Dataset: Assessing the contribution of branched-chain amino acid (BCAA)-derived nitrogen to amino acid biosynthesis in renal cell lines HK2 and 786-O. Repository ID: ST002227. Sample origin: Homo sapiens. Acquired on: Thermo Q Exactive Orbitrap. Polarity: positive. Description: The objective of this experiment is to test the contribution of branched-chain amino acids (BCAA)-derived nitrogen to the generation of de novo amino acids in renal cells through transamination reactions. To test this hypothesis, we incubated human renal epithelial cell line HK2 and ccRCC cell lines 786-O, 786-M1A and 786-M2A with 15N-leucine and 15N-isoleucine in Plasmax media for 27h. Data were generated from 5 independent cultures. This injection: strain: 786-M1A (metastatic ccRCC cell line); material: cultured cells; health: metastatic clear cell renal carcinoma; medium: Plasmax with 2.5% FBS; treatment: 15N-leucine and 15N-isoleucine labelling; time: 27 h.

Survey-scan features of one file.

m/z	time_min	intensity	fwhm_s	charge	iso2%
308.090	6.66	1.0e5	15	-	-
158.980	6.66	9.0e4	14	-	-
154.086	6.66	8.5e4	15	-	-
191.127	6.68	9.2e4	19	-	-
129.102	6.68	8.8e4	11	-	-
128.107	6.71	1.2e5	19	-	-
127.086	6.71	1.1e5	18	-	-
215.125	6.71	1.1e5	5	-	-
228.122	6.71	1.1e5	18	-	-
101.115	6.71	9.6e4	15	-	-
261.089	6.71	9.0e4	9	-	-
101.107	6.71	8.2e4	25	-	-
98.984	6.73	4.8e5	9	-	-
114.127	6.73	3.1e5	18	-	-
162.132	6.73	2.4e5	9	-	-
152.128	6.73	1.3e5	23	-	-
236.112	6.73	1.3e5	19	-	-
538.161	6.73	1.2e5	18	-	-
611.182	6.73	1.1e5	23	-	-
247.166	6.73	1.1e5	26	-	-
300.201	6.73	1.1e5	11	-	-
112.120	6.73	9.1e4	23	-	-
162.169	6.75	1.9e5	6	-	-
496.419	6.75	1.6e5	16	-	-
212.063	6.75	1.1e5	30	-	-
117.090	6.75	1.0e5	30	-	-
548.063	6.75	9.4e4	23	-	-
204.122	6.75	9.0e4	6	-	-
220.177	6.75	8.8e4	20	-	-
165.113	6.77	1.5e5	8	-	-
396.008	6.77	1.0e5	15	-	-
146.081	6.77	8.5e4	24	-	-
199.180	6.77	8.4e4	9	-	-
336.310	6.77	8.3e4	19	-	-
138.066	6.79	1.3e5	26	-	-
215.163	6.79	1.1e5	13	-	-
304.299	6.79	8.4e4	29	-	-
162.087	6.81	2.7e5	5	-	-
313.982	6.81	1.2e5	28	-	-
139.015	6.81	1.2e5	10	-	-
417.553	6.81	1.1e5	8	-	-
141.090	6.81	9.5e4	14	-	-
584.471	6.81	9.4e4	6	-	-
180.101	6.81	8.6e4	11	-	-
133.098	6.81	8.1e4	10	-	-
98.984	6.83	5.4e5	24	-	-
200.007	6.83	1.8e5	26	-	-
228.268	6.83	1.3e5	23	-	-
212.127	6.83	9.7e4	11	-	-
462.145	6.83	8.5e4	9	-	-
654.070	6.85	1.3e5	28	-	-
235.153	6.85	8.8e4	24	-	-
117.074	6.87	8.2e5	5	-	-
604.062	6.87	1.5e5	11	-	-
502.049	6.87	1.3e5	26	-	-
151.111	6.87	1.0e5	8	-	-
115.075	6.87	9.5e4	8	-	-
718.019	6.89	7.4e5	49	-	-
724.010	6.89	1.9e5	36	-	-
470.556	6.89	1.5e5	5	-	-
471.555	6.89	1.4e5	19	-	-
507.044	6.89	1.3e5	14	-	-
94.065	6.89	1.2e5	14	-	-
661.057	6.89	9.4e4	11	-	-
155.117	6.89	9.4e4	6	-	-
287.043	6.91	7.5e5	38	-	-
162.092	6.91	7.3e5	6	-	-
162.139	6.91	2.4e5	8	-	-
708.071	6.91	1.7e5	21	-	-
198.185	6.91	1.5e5	15	-	-
526.555	6.91	1.3e5	9	-	-
393.037	6.91	1.0e5	10	-	-
418.553	6.94	2.7e5	6	-	-
302.070	6.94	1.7e5	19	-	-
341.044	6.94	1.7e5	9	-	-
230.045	6.94	1.6e5	14	-	-
365.549	6.94	1.6e5	20	-	-
601.067	6.94	1.6e5	25	-	-
558.048	6.94	1.2e5	9	-	-
527.433	6.94	1.2e5	21	-	-
525.556	6.94	9.6e4	10	-	-
504.011	6.96	2.3e5	33	-	-
78.785	6.96	1.5e5	28	-	-
164.136	6.96	1.3e5	8	-	-
553.056	6.98	1.0e6	23	-	-
656.067	6.98	5.5e5	26	-	-
610.181	6.98	2.5e5	49	-	-
343.004	6.98	2.4e5	36	-	-
506.008	6.98	2.0e5	9	-	-
666.052	6.98	1.9e5	9	-	-
79.673	6.98	1.7e5	25	-	-
610.053	6.98	1.6e5	5	-	-
443.055	6.98	8.4e4	29	-	-
658.064	7.00	9.2e5	33	-	-
179.040	7.00	9.0e5	33	-	-
550.062	7.00	6.4e5	25	-	-
664.055	7.00	3.8e5	31	-	-
611.052	7.00	3.2e5	24	-	-
341.007	7.00	2.3e5	9	-	-
473.553	7.00	1.9e5	5	-	-
232.042	7.00	1.7e5	12	-	-
419.550	7.00	1.7e5	26	-	-
283.049	7.02	7.8e5	34	-	-
162.058	7.02	5.9e5	9	-	-
447.049	7.02	3.1e5	14	-	-
344.041	7.02	2.9e5	26	-	-
500.052	7.02	2.4e5	20	-	-
498.055	7.02	2.0e5	21	-	-
495.061	7.04	9.9e5	36	-	-
603.064	7.04	8.0e5	23	1	-
716.022	7.04	6.5e5	46	-	-
723.049	7.04	4.5e5	28	-	-
445.053	7.04	3.4e5	21	-	-
79.007	7.04	3.1e5	35	-	-
339.047	7.04	2.9e5	15	-	-
79.449	7.04	2.6e5	35	-	-
79.005	7.04	2.3e5	36	-	-
79.673	7.04	1.6e5	7	-	-
554.056	7.06	1.1e6	25	1	46
177.043	7.06	9.7e5	31	-	-
111.116	7.06	8.4e5	26	-	-
662.058	7.06	7.5e5	28	-	-
551.060	7.06	7.1e5	24	-	-
609.055	7.06	7.0e5	30	-	-
395.046	7.06	6.7e5	35	-	-
389.055	7.06	6.6e5	29	-	-
79.229	7.06	4.4e5	30	-	-
289.040	7.06	3.4e5	25	-	-
79.227	7.06	3.1e5	31	-	-
79.451	7.06	3.0e5	34	-	-
552.557	7.06	2.1e5	9	-	-
549.062	7.06	1.5e5	9	-	-
364.550	7.06	1.1e5	10	-	-
474.551	7.06	1.1e5	23	-	-
450.046	7.08	9.4e5	30	-	-
722.014	7.08	4.7e5	41	-	-
452.043	7.08	2.7e5	24	-	-
449.046	7.08	1.7e5	5	-	-
78.784	7.08	1.1e5	31	-	-
720.016	7.10	6.1e5	45	-	-
505.046	7.10	5.2e5	35	-	-
181.037	7.10	4.0e5	26	-	-
714.026	7.10	3.1e5	44	-	-
397.043	7.10	2.5e5	30	-	-
79.671	7.10	1.1e5	36	-	-
180.159	7.12	2.5e5	131	-	-
162.087	7.16	9.5e5	18	-	-
198.010	7.16	4.8e5	50	-	-
91.054	7.16	2.9e5	6	-	-
121.064	7.16	2.7e5	5	-	-
97.039	7.16	1.0e5	25	-	-
118.086	7.19	7.2e5	9	-	-
223.107	7.19	4.2e5	11	-	-
156.983	7.19	4.0e5	50	-	-
80.948	7.19	2.6e5	17	-	-
261.089	7.21	5.1e5	6	-	-
226.044	7.21	4.1e5	5	-	-
203.052	7.21	3.8e5	4	-	-
390.988	7.21	1.4e5	9	-	-
95.049	7.21	1.4e5	11	-	-
91.988	7.21	8.5e4	18	-	-
98.984	7.23	6.5e5	5	-	-
333.029	7.23	4.0e5	10	-	-
400.243	7.23	2.9e5	5	-	-
256.164	7.23	2.6e5	8	-	-
158.081	7.23	2.5e5	105	-	-
103.039	7.25	7.4e5	22	-	-
88.075	7.25	6.4e5	25	-	-
354.201	7.29	1.3e5	17	-	-
156.138	7.31	4.6e5	124	-	-
139.017	7.31	4.5e5	6	-	-
236.112	7.31	2.9e5	10	-	-
350.325	7.31	2.5e5	17	-	-
118.074	7.31	1.5e5	21	-	-
100.112	7.33	1.1e6	22	-	-
160.133	7.33	2.7e5	24	-	-
408.367	7.33	2.3e5	17	-	-
177.054	7.33	2.2e5	9	-	-
162.083	7.36	5.4e5	10	-	-
162.280	7.36	3.6e5	20	-	-
163.052	7.36	2.7e5	6	-	-
139.017	7.38	4.1e5	5	-	-
172.096	7.38	3.4e5	126	-	-
162.143	7.38	2.4e5	14	-	-
100.075	7.40	3.7e5	123	-	-
174.991	7.40	2.4e5	121	-	-
157.097	7.42	2.3e5	15	-	-
81.044	7.42	2.3e5	109	-	-
444.066	7.42	8.3e4	10	-	-
288.224	7.46	4.4e5	116	-	-
128.107	7.46	1.8e5	114	-	-
132.065	7.46	1.4e5	15	-	-
270.957	7.48	2.2e5	19	-	-
262.123	7.48	1.9e5	45	-	-
89.071	7.48	1.7e5	112	-	-
139.050	7.48	1.2e5	9	-	-
313.175	7.50	2.8e5	122	-	-
125.090	7.50	1.6e5	121	-	-
496.419	7.50	1.4e5	128	-	-
144.065	7.50	1.1e5	10	-	-
135.101	7.53	7.9e5	12	-	-
240.141	7.53	7.1e5	128	-	-
88.075	7.53	6.7e5	27	-	-
142.122	7.53	2.3e5	115	-	-
166.097	7.53	2.2e5	116	-	-
147.120	7.53	1.5e5	19	-	-
162.078	7.53	1.4e5	8	-	-
116.083	7.53	9.8e4	9	-	-
99.055	7.55	2.3e5	115	-	-
283.164	7.55	1.5e5	9	-	-
364.341	7.55	1.4e5	110	-	-
270.180	7.55	1.3e5	33	-	-
611.182	7.55	1.2e5	88	-	-
614.481	7.55	1.1e5	24	-	-
117.091	7.55	1.1e5	14	-	-
439.381	7.55	1.1e5	21	-	-
172.169	7.55	9.9e4	12	-	-
198.112	7.57	1.4e5	81	-	-
82.052	7.57	1.4e5	66	-	-
158.096	7.57	1.3e5	24	-	-
392.286	7.57	1.2e5	111	-	-
247.226	7.57	1.2e5	12	-	-
146.026	7.57	8.8e4	13	-	-
204.086	7.59	3.2e5	19	-	-
298.096	7.59	2.0e5	56	-	-
138.066	7.59	1.5e5	105	-	-
97.039	7.59	1.2e5	51	-	-
260.185	7.59	9.6e4	15	-	-
150.037	7.59	8.0e4	12	-	-
205.083	7.59	8.0e4	13	-	-
144.102	7.61	6.5e5	28	1	-
253.179	7.61	2.1e5	111	-	-
250.987	7.61	1.6e5	57	-	-
139.050	7.61	1.4e5	5	-	-
419.314	7.61	9.2e4	96	-	-
280.164	7.63	2.3e5	106	-	-
247.166	7.63	1.3e5	102	-	-
147.022	7.63	1.1e5	19	-	-
571.458	7.63	9.0e4	4	-	-
213.159	7.63	8.3e4	28	-	-
164.136	7.66	1.4e5	88	-	-
302.146	7.66	1.4e5	77	-	-
94.065	7.66	1.2e5	91	-	-
210.169	7.66	9.3e4	69	-	-
332.184	7.68	3.8e5	122	-	-
262.143	7.68	2.0e5	83	-	-
107.070	7.68	1.8e5	121	-	-
183.101	7.68	8.4e4	78	-	-
527.433	7.68	8.3e4	11	-	-
98.984	7.70	6.9e5	16	-	-
276.195	7.70	5.8e5	128	1	-
390.284	7.70	1.4e5	22	-	-
139.050	7.70	1.3e5	5	-	-
220.177	7.70	1.1e5	13	-	-
151.111	7.70	1.1e5	99	-	-
483.407	7.70	9.8e4	75	-	-
200.200	7.70	9.3e4	70	-	-
174.112	7.70	8.0e4	15	-	-
252.996	7.72	5.7e5	128	-	-
162.106	7.72	4.4e5	9	-	-
342.201	7.72	4.1e5	27	1	-
140.010	7.72	3.4e5	121	-	-
242.157	7.72	1.8e5	108	-	-
102.127	7.74	4.5e5	126	-	-
145.097	7.74	1.9e5	35	-	-
246.094	7.74	1.8e5	25	-	-
223.096	7.74	1.2e5	80	-	-
148.034	7.74	1.0e5	11	-	-
247.078	7.76	5.6e5	24	1	-
128.953	7.76	3.7e5	13	-	-
430.070	7.76	2.0e5	29	-	-
432.067	7.76	1.7e5	29	-	-
540.445	7.76	1.3e5	81	-	-
235.153	7.76	1.2e5	67	-	-
198.088	7.78	6.4e5	24	-	-
228.122	7.78	1.1e5	102	-	-
104.067	7.78	8.6e4	15	-	-
241.154	7.80	9.7e5	129	-	-
162.090	7.80	2.1e5	6	-	-
512.414	7.80	1.7e5	111	-	-
556.440	7.80	1.3e5	84	-	-
584.471	7.80	9.5e4	22	-	-
80.049	7.80	9.0e4	30	-	-
180.101	7.82	1.1e5	97	-	-
212.103	7.85	1.4e5	23	-	-
104.074	7.85	8.9e4	19	-	-
166.053	7.87	1.0e6	19	-	-
105.074	7.87	5.0e5	67	-	-
188.035	7.87	1.7e5	19	-	-
155.106	7.87	9.7e4	41	-	-
98.984	7.89	6.4e5	16	-	-
264.158	7.89	1.3e5	105	-	-
156.101	7.89	9.3e4	88	-	-
237.169	7.89	8.9e4	56	-	-
79.021	7.89	8.2e4	81	-	-
395.355	7.93	8.3e4	55	-	-
247.128	7.95	9.2e4	27	-	-
277.088	7.97	8.4e5	23	1	-
391.283	7.97	4.0e5	138	-	-
257.148	7.97	1.6e5	105	-	-
129.102	7.97	9.4e4	47	-	-
343.233	7.99	1.5e5	22	-	-
291.020	7.99	1.2e5	22	-	-
304.299	7.99	8.2e4	85	-	-
175.107	8.04	9.6e5	22	1	-
148.096	8.04	2.0e5	33	-	-
199.180	8.04	1.0e5	84	-	-
191.127	8.04	8.4e4	71	-	-
199.082	8.04	8.2e4	15	-	-
269.039	8.06	2.1e5	18	-	-
197.089	8.08	2.1e5	22	-	-
170.096	8.10	1.1e5	104	-	-
212.063	8.14	9.7e4	27	-	-
190.049	8.23	1.5e5	106	-	-
88.050	8.23	9.3e4	75	-	-
130.159	8.25	4.5e5	131	-	-
335.156	8.25	2.2e5	84	-	-
165.113	8.25	1.6e5	103	-	-
220.169	8.25	1.1e5	105	-	-
221.138	8.25	9.3e4	111	-	-
239.148	8.29	1.7e5	116	-	-
338.265	8.29	9.8e4	70	-	-
117.065	8.29	9.7e4	27	-	-
225.122	8.29	9.0e4	96	-	-
136.075	8.31	8.6e5	49	-	-
309.202	8.31	3.6e5	83	1	-
189.073	8.31	1.1e5	47	-	-
350.986	8.31	1.1e5	54	-	-
348.027	8.31	9.4e4	47	-	-
98.984	8.33	6.5e5	20	-	-
130.086	8.35	2.6e5	117	-	-
109.101	8.35	1.0e5	113	-	-
333.188	8.35	9.6e4	74	-	-
144.927	8.35	9.0e4	46	-	-
316.187	8.40	1.1e5	64	-	-
344.090	8.42	2.2e5	19	-	-
180.086	8.42	1.3e5	22	-	-
413.264	8.42	1.0e5	74	-	-
263.073	8.44	4.6e5	35	-	-
344.033	8.44	2.4e5	111	-	-
388.226	8.44	1.5e5	113	-	-
116.107	8.44	9.9e4	81	-	-
240.107	8.46	1.5e5	21	-	-
146.165	8.48	7.6e5	75	-	-
310.234	8.48	3.1e5	83	1	-
147.983	8.48	2.1e5	86	-	-
261.159	8.48	1.1e5	102	-	-
98.984	8.50	6.2e5	10	-	-
405.198	8.50	2.4e5	108	-	-
168.945	8.50	1.5e5	37	-	-
234.917	8.52	2.8e5	35	-	-
274.909	8.52	1.3e5	32	-	-
202.921	8.52	1.1e5	37	-	-
171.120	8.55	8.0e4	20	-	-
204.122	8.57	2.8e5	5	-	-
348.989	8.57	9.8e4	49	-	-
323.159	8.57	9.7e4	24	-	-
170.117	8.59	1.4e5	106	-	-
180.044	8.61	2.7e5	104	-	-
112.070	8.61	1.1e5	78	-	-
332.004	8.63	3.3e5	116	-	-
191.163	8.63	2.9e5	117	-	-
212.124	8.63	1.1e5	21	-	-
203.052	8.65	7.7e5	26	1	-
141.091	8.65	9.3e4	83	-	-
252.003	8.65	8.0e4	52	-	-
98.984	8.70	6.8e5	29	-	-
212.084	8.70	2.3e5	70	-	-
146.165	8.72	9.0e5	14	-	-
158.173	8.72	8.1e4	74	-	-
90.091	8.74	2.1e5	119	-	-
164.066	8.74	1.6e5	98	-	-
228.268	8.74	1.1e5	98	-	-
88.075	8.76	6.1e5	5	-	-
145.985	8.76	4.2e5	87	-	-
244.078	8.76	2.0e5	28	-	-
269.993	8.76	1.5e5	10	-	-
246.133	8.76	9.5e4	46	-	-
171.120	8.76	8.4e4	8	-	-
205.085	8.76	8.3e4	13	-	-
235.912	8.78	8.9e5	84	-	-
164.029	8.78	6.8e5	10	-	-
375.116	8.78	3.8e5	10	-	-
305.068	8.78	2.3e5	8	-	-
127.086	8.78	1.6e5	113	-	-
146.081	8.78	1.5e5	22	-	-
172.115	8.80	8.2e5	124	1	-
193.094	8.80	3.8e5	29	-	-
400.243	8.80	1.9e5	111	-	-
260.221	8.80	1.7e5	108	-	-
240.170	8.80	1.4e5	103	-	-
143.081	8.80	1.4e5	33	-	-
448.062	8.80	1.3e5	20	-	-
235.075	8.80	9.0e4	14	-	-
452.064	8.80	8.9e4	5	-	-
383.216	8.80	8.8e4	46	-	-
143.106	8.80	8.7e4	73	-	-
141.138	8.82	3.2e5	31	-	-
311.025	8.82	2.4e5	8	-	-
120.062	8.82	1.8e5	13	-	-
